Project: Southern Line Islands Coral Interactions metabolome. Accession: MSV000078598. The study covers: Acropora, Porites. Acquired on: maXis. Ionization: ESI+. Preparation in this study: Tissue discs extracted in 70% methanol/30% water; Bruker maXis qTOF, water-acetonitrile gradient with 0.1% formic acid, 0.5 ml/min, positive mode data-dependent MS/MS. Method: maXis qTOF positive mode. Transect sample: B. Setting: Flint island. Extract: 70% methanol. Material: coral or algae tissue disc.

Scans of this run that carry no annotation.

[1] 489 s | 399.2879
> 20 % at m/z 153.0538 154.0604.
≤ 20 % at m/z 95.0778 98.9832 107.0479 123.1200 125.0606 127.0757 135.0482 136.1111 150.0900 150.9471 155.0088 163.1109 165.0229 165.1047 171.0661 191.1542 211.1361 221.9247 227.1318 258.3129 263.1593 266.1284 294.9173 296.2929 300.2252 316.1815 319.1826 321.2091 326.9706 339.2262 356.1255 360.1255 372.2327 397.2895.

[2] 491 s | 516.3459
> 20 % at m/z 119.0877 151.0838 163.0750 181.0448 183.0577 189.0902 202.1194 209.0759 213.0750 218.0983 221.1304 224.0195 230.1123 239.2173 243.1366 248.1274 249.1385 255.1331 261.1030 266.1372 305.1798 318.1695 335.2212 341.3036 344.1822 345.1827 348.1956 362.2335 402.1035 403.2897 404.2044 430.3817 456.3059 489.3230 513.2961 513.3837.

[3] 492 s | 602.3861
> 20 % at m/z 115.0738 139.0762 174.1351 180.1054 192.1463 196.8930 208.1106 211.1005 233.0815 235.0985 246.1511 274.1297 278.8856 280.0901 289.1405 291.2319 292.1528 293.1871 313.1596 335.2208 337.2608 345.2428 373.1821 376.3686 388.2296 395.2731 407.2012 438.2410 473.2305 493.3611 541.2975 542.3459 543.3493 546.3008 581.3157 600.3277.

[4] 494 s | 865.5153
> 20 % at m/z 553.2563 554.2582.
≤ 20 % at m/z 153.0576 246.1539 305.0244 333.1906 339.2817 340.1915 351.1779 382.2686 385.3724 389.8551 403.2751 415.2372 421.2629 421.2900 422.2598 425.2578 443.2238 479.3074 483.2490 489.3599 499.3742 504.3346 505.8800 508.2958 512.2477 515.2025 516.3777 517.3189 525.3534 541.3951 549.3525 572.3533 593.2536 863.5848.

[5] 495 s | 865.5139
> 20 % at m/z 261.1488 499.1607 516.3279 553.2587 554.2660 555.2720 602.4072.
≤ 20 % at m/z 115.0717 303.2368 320.2329 321.2345 358.1157 411.2842 421.2580 422.2628 430.3219 437.2396 459.3406 461.3306 463.3334 489.3994 507.2866 508.3047 521.1966 528.8124 548.7089 553.3528 556.7994 573.2821 574.4025 575.1994 615.3480 648.3549 726.2635 754.2806 865.5101.

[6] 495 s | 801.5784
> 20 % at m/z 101.0574 153.0477 168.0513 203.0199 211.1017 230.1929 306.1725 316.1926 335.2209 391.1648 393.2144 401.2990 403.3061 404.2970 404.3509 405.3264 407.2697 412.2898 418.2920 421.2185 421.2556 422.2619 423.1917 451.4027 458.3345 463.2220 463.3131 495.3084 516.3291 533.2843 549.3151 553.2733 559.3290 609.3688 613.5571 637.7710.

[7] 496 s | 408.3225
> 20 % at m/z 107.0863 113.0005 121.1011 123.1201 136.0695 139.1044 164.1064 166.1243 167.1060 169.0247 176.1056 178.1209 194.1157 203.1077 204.1046 207.1813 221.1932 222.1084 223.0947 236.1648 239.0610 250.1757 251.0523 251.1785 266.1748 275.1555 278.2046 285.1827 315.2340 317.1983 345.2132 349.1963 355.0412 371.2353 393.0682 405.2397.

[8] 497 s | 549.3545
> 20 % at m/z 54.8992 101.0634 119.0850 133.0629 147.1132 151.1135 190.1179 203.9909 225.0777 225.1118 225.1805 226.0744 235.1339 237.1489 258.1401 266.1806 271.0310 276.1516 293.2110 306.2455 317.1912 322.1621 332.2211 333.2195 336.1871 377.1831 378.2311 435.2025 437.2136 441.2062 445.4177 450.2699 489.3129 546.3738 546.4333 547.3671.

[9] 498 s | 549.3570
> 20 % at m/z 111.0424 133.0909 179.0703 180.1025 183.0634 188.1092 189.0576 193.0853 197.0744 215.1284 217.1189 219.1257 225.0718 246.1129 258.1438 263.1270 276.1486 277.1066 279.1879 283.2230 290.1684 304.1536 325.0831 334.1281 335.1548 362.1414 377.1916 378.2190 419.2714 485.4045 489.3197 489.3745 491.3486 506.3315 546.4306 547.3614.

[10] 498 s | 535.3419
> 20 % at m/z 104.1065 123.0383 137.0648 137.1301 153.0943 157.1546 167.0721 184.0734 185.0833 193.0909 205.0809 217.1269 223.0892 251.0539 264.9348 267.1586 268.1387 270.3202 289.2470 295.2865 306.8516 308.1534 309.2060 318.1736 335.2160 339.2078 366.2017 367.1277 419.1881 423.1995 461.2701 471.3874 475.3280 477.3435 533.3111 533.3785.

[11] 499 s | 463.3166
> 20 % at m/z 95.0508 99.0446 109.1021 119.0835 121.1042 125.0978 160.1252 165.0945 178.0596 180.1025 181.0466 181.0868 223.0974 237.1518 253.0301 254.1426 257.0668 275.9250 277.1364 337.2458 351.1711 377.1795 381.1519 383.3193 391.2235 399.3629 401.1030 401.3462 419.1636 420.2441 431.3078 443.3468 461.2168 461.2734 461.3241 461.7917.

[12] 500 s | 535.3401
> 20 % at m/z 104.1060 120.0869 141.9591 150.9470 152.0568 175.1160 205.1179 217.1210 218.1192 235.0250 237.1136 249.1132 249.1446 251.1183 256.2633 262.9139 274.1920 290.2464 299.0537 327.2261 338.1712 360.2576 363.1572 374.2290 377.3109 419.0495 423.2156 424.2070 430.2750 442.3042 449.2943 475.3058 477.3110 491.3864 515.2484 533.3631.

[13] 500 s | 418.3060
> 20 % at m/z 55.9035 109.0649 120.0779 125.0594 132.0424 140.9528 153.0596 155.0068 165.0951 171.0545 181.1267 190.1975 193.0767 194.0930 202.1270 209.1133 210.9594 234.1146 235.1528 239.1404 242.0175 249.1066 279.1849 305.2181 306.1672 307.1685 341.1647 350.2077 353.1526 359.2388 365.1962 367.1844 373.2003 389.1586 401.2285 416.2877.

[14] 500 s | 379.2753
> 20 % at m/z 95.0876 98.9825 107.0827 109.0982 112.0343 141.0686 147.0790 149.1354 151.1082 154.0881 155.0082 165.1326 189.0820 189.1175 198.0812 223.0881 223.2041 229.1546 229.1877 251.2157 269.0744 277.1492 282.1550 293.7626 294.1858 295.1897 295.2210 297.2216 301.2117 313.1693 313.1989 319.2177 331.2146 332.2202 332.2529 333.2551.

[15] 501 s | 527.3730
> 20 % at m/z 121.0548 167.1207 179.0654 189.0570 225.0744 226.0750 264.1238 525.3011.
≤ 20 % at m/z 109.0982 119.0811 123.0867 123.1132 137.1252 161.0609 166.0572 168.1411 180.8964 181.0838 197.0857 204.0927 211.0583 211.0952 218.1071 229.1154 255.0218 261.1126 277.1890 300.2005 330.1592 333.2767 382.1272 411.1930 456.2646 466.3315 474.7632 515.3002.

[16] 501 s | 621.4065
> 20 % at m/z 68.9686 135.1212 149.1354 167.1413 177.1257 185.1317 209.1709 221.1807 233.1891 239.0849 251.1274 253.1120 293.1674 307.1614 311.3019 315.1413 316.2022 317.0522 319.1394 323.2480 339.2855 341.0867 351.2216 391.8607 460.2677 461.3457 489.3803 508.2268 515.3228 538.3842 558.3043 558.3580 561.3518 563.3569 604.4147 619.2774.

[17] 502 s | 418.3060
> 20 % at m/z 113.0561 120.0058 146.9823 153.0520 159.0988 163.1079 165.0915 171.0647 174.1003 177.1547 184.0984 189.0872 201.0839 203.0049 223.0135 233.1092 239.0449 284.0937 285.1682 295.1899 302.8848 304.1519 306.1621 306.2409 325.2014 333.2751 349.2135 360.2529 362.8225 378.3660 389.2642 395.9129 399.2227 401.2374 415.2782 416.2940.

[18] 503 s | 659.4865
> 20 % at m/z 102.0640 117.0922 118.0971 133.0929 137.1051 157.1030 175.1352 177.1204 186.1209 187.1302 206.1336 215.1445 233.1769 235.9042 243.1086 244.1705 249.1568 252.1882 253.1500 273.1742 277.1326 277.1823 331.2086 336.2117 347.2899 353.2162 375.3373 403.2976 440.2189 505.2965 533.5262 534.8464 536.5001 563.3826 571.0712 656.4561.

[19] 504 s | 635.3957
> 20 % at m/z 157.1020 226.9523 231.1232 249.1024 258.2708 265.2098 279.1607 296.2478 331.2124 333.2730 334.1642 343.2293 349.2102 368.2491 380.2192 401.3016 430.3445 439.3674 452.0357 463.2231 506.3395 522.6271 523.3008 524.2437 571.3121 572.3827 572.4180 575.3358 575.3434 576.3480 576.3909 576.4262 631.3814 632.4170 633.4196 633.5057.

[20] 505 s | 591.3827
> 20 % at m/z 123.1157 127.1139 133.0864 143.0831 170.9872 179.0998 185.1159 189.1235 228.1469 262.1422 263.1234 277.1698 278.1349 279.1714 286.1379 290.1619 316.1251 322.1660 335.1441 337.2242 339.1311 363.1347 392.3030 398.1233 416.2108 421.2623 428.7822 430.2796 476.2748 529.2195 530.3393 531.3231 588.2308 588.4008 589.2451 589.5146.

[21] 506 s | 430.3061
> 20 % at m/z 122.1018 137.8722 149.0603 151.0717 151.1500 156.1382 158.9562 167.0694 170.0514 177.0518 183.0257 193.1018 195.0664 195.1344 219.0932 246.9222 248.1277 317.1731 318.1712 319.1689 323.0808 331.1912 338.0686 341.0430 354.0475 359.2006 363.2140 375.3301 386.2356 387.1671 387.2807 389.2439 390.2356 393.1979 414.9890 427.2910.

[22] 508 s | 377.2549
> 20 % at m/z 98.9844 107.0869 111.0423 155.0075 203.0109 211.0607 221.1809 223.1299 261.1514 268.1873 298.2279 373.2313.
≤ 20 % at m/z 97.0658 105.0025 193.0851 229.0432 231.1021 237.1073 249.1098 249.1507 263.1138 275.1550 280.1928 286.1813 289.1688 295.2007 297.2252 313.2076 321.2052 331.2220 349.2236 357.1851 359.1400 361.1948 371.2307 375.2397.

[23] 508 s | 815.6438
> 20 % at m/z 430.2889 431.2936.
≤ 20 % at m/z 93.0741 187.1140 193.1349 221.1737 236.1582 248.1683 251.1969 267.1746 277.1693 279.8331 349.1746 349.2402 362.3001 392.2274 401.2940 407.1735 407.3250 432.2958 433.2606 435.2672 463.3019 469.1038 480.2435 485.2856 489.2309 516.3306 516.3673 535.2720 549.3444 599.4977 729.4028 753.4395 754.4865 798.5522.

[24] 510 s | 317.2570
> 20 % at m/z 78.9118 80.0331 105.0703 118.9361 119.0888 121.1038 123.1202 129.9776 133.0990 134.1010 135.1216 141.0691 147.1199 151.0060 159.0418 160.1230 167.0595 173.1308 175.1452 183.1162 186.1167 189.1565 197.1111 200.9974 201.1611 203.0313 205.1353 211.1480 215.1375 219.0907 221.1608 253.1667 257.1822 259.1649 299.1885 313.2029.

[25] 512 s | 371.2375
> 20 % at m/z 109.0982 121.0968 124.9912 136.0509 137.0603 138.9777 158.0268 159.1171 165.0973 165.1638 168.1396 175.0214 181.0576 194.0547 218.0725 219.1849 223.0680 231.1481 233.0979 235.0681 241.0809 251.0934 253.1096 257.1023 258.1022 268.2596 285.2534 291.1359 293.1498 303.1674 314.1608 324.3261 325.3319 333.2450 335.1406 351.2524.

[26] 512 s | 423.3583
> 20 % at m/z 111.0446 121.1012 135.1100 149.0921 153.0501 155.0065 161.1288 165.0532 169.0228 170.0231 174.0800 175.0741 180.1188 181.0763 185.1349 195.1709 198.0314 205.9656 206.9981 209.1254 222.1148 222.1474 235.1261 290.1824 294.1730 295.2014 300.2083 302.1599 331.2153 340.2465 341.2164 349.1964 357.2348 361.2713 385.1965 391.2828.

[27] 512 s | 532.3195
> 20 % at m/z 107.9746 119.0850 137.0930 152.1527 175.0293 177.0918 179.0679 213.0843 223.0918 226.7423 230.1415 261.0426 261.1874 263.1231 266.2975 279.1716 306.1620 317.1807 323.2317 341.1920 365.1859 408.1699 415.3993 430.6803 432.2555 433.2989 445.3969 467.3821 471.4053 487.3585 487.8419 491.3430 514.5385 515.2493 529.3885 530.4302.

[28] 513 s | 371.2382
> 20 % at m/z 97.0640 101.0574 107.0871 111.1151 113.9620 121.1023 122.0645 123.1179 124.0760 137.0931 175.1477 177.0149 177.1102 177.1606 183.0581 203.1502 204.0931 205.0810 207.0982 216.0959 219.0728 220.1405 260.1043 262.1724 265.2266 268.2641 268.2888 275.2446 305.1701 309.2761 314.3052 315.1809 341.2418 345.2316 358.1417 369.1519.

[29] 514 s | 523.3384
> 20 % at m/z 121.1033 123.0406 163.1110 163.1542 164.9144 179.0704 183.0662 190.1183 192.1324 194.1128 197.0858 207.0653 220.0903 220.1258 221.1619 225.0737 234.1259 235.1320 251.1248 262.1029 262.1273 264.1178 270.2811 296.1149 330.1780 333.2411 335.2534 350.1862 396.1757 410.1866 454.3205 455.2520 456.2570 488.1889 493.3344 521.3008.

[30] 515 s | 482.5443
> 20 % at m/z 123.0405 145.9733 153.0917 164.0833 207.1180 208.0816 212.1088 223.1627 225.0726 240.1296 242.2810 246.1909 254.2840 255.1079 255.2765 268.1255 286.3128 301.1361 314.1708 319.1540 321.2303 327.2199 328.2277 332.2787 334.2007 335.1765 339.2260 344.2408 350.1895 397.9521 423.2195 443.3444 463.3111 464.5186 465.5154 480.2521.

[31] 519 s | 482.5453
> 20 % at m/z 98.9786 121.0992 139.0694 143.0810 152.9839 158.9617 165.0899 167.1446 169.0853 172.1242 173.0970 179.1135 189.0035 202.1109 205.0587 209.1833 223.0059 226.1287 227.0784 230.9276 251.1569 254.2849 255.2936 256.2641 258.2782 282.3237 301.2028 313.1368 342.2324 347.2323 359.2433 422.4884 423.2191 437.4858 464.5151 465.5223.

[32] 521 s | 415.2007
> 20 % at m/z 116.0548 121.0640 122.0735 124.1205 135.1193 153.0527 169.1523 172.1164 177.0866 193.0829 227.1831 243.0939 257.1599 261.1875 289.1696 302.2050 317.8536 344.3228 345.1950 347.1465 355.1427 355.2290 361.1088 391.0704 395.1627 395.3645 401.2034 403.1672 412.4731 413.2685.

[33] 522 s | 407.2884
> 20 % at m/z 90.9740 95.0877 97.0620 139.0643 156.0960 182.9934 183.0250 184.0368 192.1351 193.1046 205.1578 211.0927 215.0963 239.1315 251.1624 252.2581 255.0635 270.1795 277.1463 279.1113 293.1084 295.1500 296.1490 297.1568 323.2240 337.2019 345.1980 347.1051 348.2258 349.2554 350.1859 361.2745 366.3273 405.2552 405.2831 405.3425.

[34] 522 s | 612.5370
> 20 % at m/z 56.9937 109.1004 149.0992 173.0650 177.1642 196.1339 196.1841 199.1446 205.0865 226.9518 239.2374 250.1194 251.0878 252.0812 263.1302 291.1218 295.1531 297.2037 308.1621 309.1429 345.2498 354.6771 368.2001 538.3604 609.4459 610.4084.
≤ 20 % at m/z 121.1054 144.0990 158.1042 159.1118 162.1007 165.1252 264.0802 291.1442 303.2779 423.2606.

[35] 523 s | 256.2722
> 20 % at m/z 95.0858 97.0934 100.9973 109.0984 111.1158 115.0076 123.0119 125.1335 126.1284 131.0005 142.0185 147.1179 149.1187 151.1110 160.0950 169.0719 170.9716 171.0965 173.1672 178.9905 184.1071 185.1131 197.0577 210.2319 212.1003 212.1496 224.1094 238.2092 238.2506.
≤ 20 % at m/z 94.0619 155.0485 239.2424.

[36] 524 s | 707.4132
> 20 % at m/z 107.9787 175.1398 251.1247 265.1034 269.0717 283.8900 294.1693 325.1505 328.1450 332.2862 347.1609 354.2051 364.1681 375.1646 375.3227 387.2536 393.2969 432.9547 443.3574 445.3209 454.2950 476.3192 486.2514 523.0743 538.7672 602.4017 607.2917 643.4476 645.4057 661.3877 703.5402 703.9625 704.4314 704.4607 705.4417 705.5173.

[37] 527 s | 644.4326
> 20 % at m/z 135.0064 145.0474 200.7667 206.1092 222.1334 222.1601 225.1575 226.9457 227.0399 233.0835 248.1322 297.1309 301.1688 303.1686 305.1680 329.8794 333.1990 340.1706 340.2183 350.1579 359.3421 385.2191 418.9253 431.1694 447.1560 454.2385 457.9356 491.2654 493.1023 513.2365 577.3945 584.3839 599.4478 641.9293 642.4623 642.5068.

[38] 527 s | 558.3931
> 20 % at m/z 103.9818 129.9826 180.1408 181.0824 206.1292 211.1029 223.1639 226.9469 227.2049 230.1363 251.1322 265.1338 268.2769 285.2780 316.1229 326.8319 335.1841 368.2299 385.2604 389.2908 415.1737 428.2854 445.3565 447.3749 457.3353 457.4460 459.2569 459.3337 497.4031 500.4484 502.3514 515.2675 517.3524 525.4419 555.4012 555.4449.

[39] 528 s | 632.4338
> 20 % at m/z 102.0645 205.0844 209.0831 226.9540 234.0748 242.0775 249.1063 251.0985 252.0941 264.1782 278.1566 289.8338 290.1433 291.1082 293.0958 293.1776 300.8852 301.1407 307.1749 321.1888 326.1715 328.0991 349.1540 351.1002 391.2482 413.9006 447.3668 463.2168 520.2937 565.1395 570.4202 574.3654 576.3591 576.3944 629.5056 630.4183.

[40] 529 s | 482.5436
> 20 % at m/z 50.9485 119.0837 125.0000 125.1291 165.0819 218.9139 221.0867 227.0391 228.0959 240.2702 254.2841 255.3055 256.2741 258.2802 258.9566 259.2852 265.1361 268.3020 282.3190 284.0613 296.1802 321.8555 324.3526 333.2014 366.4116 388.7947 394.0357 419.2456 419.3149 441.1310 450.4516 457.3251 458.3770 464.5189 465.5201 479.3291.
